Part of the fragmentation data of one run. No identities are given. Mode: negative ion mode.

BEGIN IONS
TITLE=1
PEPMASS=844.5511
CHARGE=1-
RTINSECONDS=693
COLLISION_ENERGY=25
293.2499 100
329.2500 69
784.5908 54
281.2503 34
776.5594 28
283.2652 28
307.2667 16
295.2655 15
279.2334 12
464.3166 11
END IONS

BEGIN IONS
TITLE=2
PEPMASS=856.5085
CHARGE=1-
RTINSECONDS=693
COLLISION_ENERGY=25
305.2497 100
283.2653 36
796.5880 33
856.5056 22
281.2501 10
546.2536 10
508.3431 8
411.2088 5
168.0428 4
112.9857 2
END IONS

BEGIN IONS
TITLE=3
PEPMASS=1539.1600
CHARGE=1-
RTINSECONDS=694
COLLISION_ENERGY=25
303.2341 100
750.5505 29
304.2375 29
751.5527 26
329.2509 19
281.2499 17
464.3159 11
777.5659 9
465.3188 6
330.2519 6
END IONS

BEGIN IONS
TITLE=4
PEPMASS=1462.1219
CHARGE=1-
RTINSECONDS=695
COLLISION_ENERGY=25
281.2496 100
700.5329 49
255.2338 20
253.2182 11
282.2536 8
436.2853 7
701.5407 5
702.5443 4
418.2745 3
1092.5427 3
END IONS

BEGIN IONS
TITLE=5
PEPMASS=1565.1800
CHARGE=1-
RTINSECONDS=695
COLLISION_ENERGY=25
329.2506 100
777.5691 38
776.5714 36
330.2541 33
281.2501 27
255.2345 21
303.2339 21
464.3164 18
301.9476 17
743.6119 12
END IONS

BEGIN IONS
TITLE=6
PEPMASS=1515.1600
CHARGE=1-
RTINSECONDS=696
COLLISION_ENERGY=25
281.2496 100
282.2528 27
726.5488 22
727.5506 20
462.3023 6
700.5324 3
463.3058 3
444.2909 2
253.2187 2
307.2651 2
END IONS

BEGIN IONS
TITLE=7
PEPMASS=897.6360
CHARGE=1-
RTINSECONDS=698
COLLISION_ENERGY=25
112.9850 100
769.6292 12
281.2497 7
837.6216 5
101.9311 4
END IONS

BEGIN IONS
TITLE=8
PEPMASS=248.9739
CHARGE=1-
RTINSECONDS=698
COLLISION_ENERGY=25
248.9741 100
137.9961 1
END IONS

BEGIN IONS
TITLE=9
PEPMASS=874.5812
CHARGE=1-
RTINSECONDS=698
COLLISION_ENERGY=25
112.9849 100
403.1487 8
156.0493 8
301.9086 7
END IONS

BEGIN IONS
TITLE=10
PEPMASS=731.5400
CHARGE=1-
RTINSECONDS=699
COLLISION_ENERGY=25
281.2495 100
282.2530 73
267.2333 49
255.2337 41
268.2367 38
256.2367 24
283.2624 18
284.2689 13
253.2187 13
269.2504 12
END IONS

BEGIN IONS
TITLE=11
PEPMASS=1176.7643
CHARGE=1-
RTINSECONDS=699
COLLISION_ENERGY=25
1130.7637 100
89.0235 94
101.0238 77
179.0560 75
221.0661 68
161.0456 68
913.3690 56
172.7924 54
END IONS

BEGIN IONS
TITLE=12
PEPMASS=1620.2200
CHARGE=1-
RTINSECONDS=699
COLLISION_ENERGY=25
281.2496 100
772.5896 80
283.2653 33
255.2336 8
309.2809 8
508.3416 5
832.6128 3
773.5927 3
168.0429 2
224.0696 2
END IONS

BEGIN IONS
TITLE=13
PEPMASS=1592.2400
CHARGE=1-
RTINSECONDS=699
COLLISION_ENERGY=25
744.6130 100
743.6105 90
281.2498 73
772.5900 28
773.5905 17
168.0433 16
282.2525 15
283.2631 12
255.2334 12
78.9583 6
END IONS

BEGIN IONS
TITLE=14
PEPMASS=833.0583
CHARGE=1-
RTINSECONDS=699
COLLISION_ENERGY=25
281.2497 100
283.2653 30
772.5898 19
282.2532 17
773.5929 15
255.2337 7
309.2810 6
284.2689 5
508.3442 4
168.0434 3
END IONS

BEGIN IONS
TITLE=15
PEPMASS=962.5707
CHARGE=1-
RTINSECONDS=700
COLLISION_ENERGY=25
174.9559 100
146.9608 33
916.6739 28
89.0236 17
101.0239 11
179.0566 11
113.0237 8
119.0344 7
161.0452 6
592.5720 6
END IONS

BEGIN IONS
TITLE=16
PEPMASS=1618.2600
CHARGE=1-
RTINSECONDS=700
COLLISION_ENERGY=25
769.6260 100
770.6294 88
281.2496 56
743.6112 31
744.6116 26
168.0430 21
772.5868 12
78.9583 10
798.6136 8
301.9031 7
END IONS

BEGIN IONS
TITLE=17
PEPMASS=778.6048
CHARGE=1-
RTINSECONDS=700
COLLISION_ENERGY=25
255.2338 100
329.2501 92
718.5787 62
269.2494 50
241.2187 19
466.3331 15
330.2532 12
331.2568 10
285.2592 7
303.2347 7
END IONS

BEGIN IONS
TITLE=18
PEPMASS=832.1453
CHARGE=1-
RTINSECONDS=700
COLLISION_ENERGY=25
281.2496 100
772.5895 39
283.2653 33
508.3425 5
255.2342 4
309.2811 3
168.0431 2
224.0694 2
END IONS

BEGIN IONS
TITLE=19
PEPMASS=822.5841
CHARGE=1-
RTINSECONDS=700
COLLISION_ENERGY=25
281.2496 100
283.2655 38
772.5911 37
301.9022 14
303.2345 7
309.2808 5
255.2344 5
331.2648 4
232.1691 4
106.9706 3
END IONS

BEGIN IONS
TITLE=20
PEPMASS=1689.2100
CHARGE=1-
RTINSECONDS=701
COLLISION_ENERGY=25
112.9849 100
281.2494 12
772.5927 7
301.9049 7
283.2659 4
773.5964 3
784.0855 3
143.4216 3
282.2514 3
1551.0547 3
END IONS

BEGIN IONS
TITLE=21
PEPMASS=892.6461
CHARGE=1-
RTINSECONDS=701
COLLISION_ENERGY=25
355.2658 100
832.6249 65
494.3640 19
359.2971 14
311.2752 12
629.3107 9
553.5188 9
151.8324 9
459.9071 8
END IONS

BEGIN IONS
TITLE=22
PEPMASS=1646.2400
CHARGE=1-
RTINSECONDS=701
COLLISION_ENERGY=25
281.2496 100
798.6053 39
772.5894 38
309.2809 20
283.2653 16
168.0422 3
534.3572 3
796.6436 3
508.3418 2
797.6482 2
END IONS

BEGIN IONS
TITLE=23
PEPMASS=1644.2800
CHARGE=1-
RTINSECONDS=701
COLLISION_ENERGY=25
796.6457 100
795.6418 91
168.0428 20
281.2490 19
78.9581 10
772.5932 9
769.6276 9
770.6310 7
773.5945 6
283.2651 6
END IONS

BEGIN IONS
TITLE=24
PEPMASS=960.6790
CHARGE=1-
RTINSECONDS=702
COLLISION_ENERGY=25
281.2492 100
411.3284 31
900.6533 29
168.0427 10
185.7991 10
730.7391 10
270.1396 10
298.6871 9
259.1370 9
95.9102 8
END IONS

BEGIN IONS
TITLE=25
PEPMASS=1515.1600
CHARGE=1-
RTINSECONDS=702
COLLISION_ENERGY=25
281.2498 100
279.2341 67
307.2653 41
727.5541 40
726.5501 39
282.2524 30
280.2360 21
308.2684 11
253.2184 8
701.5351 8
END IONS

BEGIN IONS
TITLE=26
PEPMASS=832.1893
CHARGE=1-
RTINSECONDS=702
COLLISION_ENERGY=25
281.2495 100
772.5892 35
283.2653 31
508.3446 5
168.0426 2
309.2818 2
255.2336 2
224.0698 2
END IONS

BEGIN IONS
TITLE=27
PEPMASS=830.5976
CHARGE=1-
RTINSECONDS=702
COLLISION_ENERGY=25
770.6299 100
281.2497 31
168.0431 18
78.9582 6
769.6223 4
301.9018 2
279.2347 2
295.2657 2
169.0464 2
282.2530 1
END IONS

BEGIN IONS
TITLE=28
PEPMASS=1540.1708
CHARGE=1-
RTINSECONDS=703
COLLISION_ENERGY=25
281.2495 100
303.2340 99
307.2657 88
279.2342 80
726.5501 77
752.5597 56
466.3341 20
462.3054 11
1329.9332 10
338.0167 9
END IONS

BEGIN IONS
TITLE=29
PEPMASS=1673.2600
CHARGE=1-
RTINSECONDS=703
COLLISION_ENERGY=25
281.2493 100
798.6029 47
799.6078 42
309.2813 33
282.2531 31
310.2849 11
1525.0590 4
534.3593 4
385.8188 4
112.9840 4
END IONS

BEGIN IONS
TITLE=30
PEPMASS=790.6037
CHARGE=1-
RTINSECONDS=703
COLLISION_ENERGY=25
281.2497 100
255.2338 87
730.5781 82
357.2816 48
253.2182 35
466.3338 9
327.2353 8
283.2669 5
492.3491 5
269.2494 5
END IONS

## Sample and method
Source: Homo sapiens
Mass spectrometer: ABI Sciex 6600 TripleTOF
Material: Cultured cells
Strain: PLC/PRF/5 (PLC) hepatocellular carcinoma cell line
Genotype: wild type
Run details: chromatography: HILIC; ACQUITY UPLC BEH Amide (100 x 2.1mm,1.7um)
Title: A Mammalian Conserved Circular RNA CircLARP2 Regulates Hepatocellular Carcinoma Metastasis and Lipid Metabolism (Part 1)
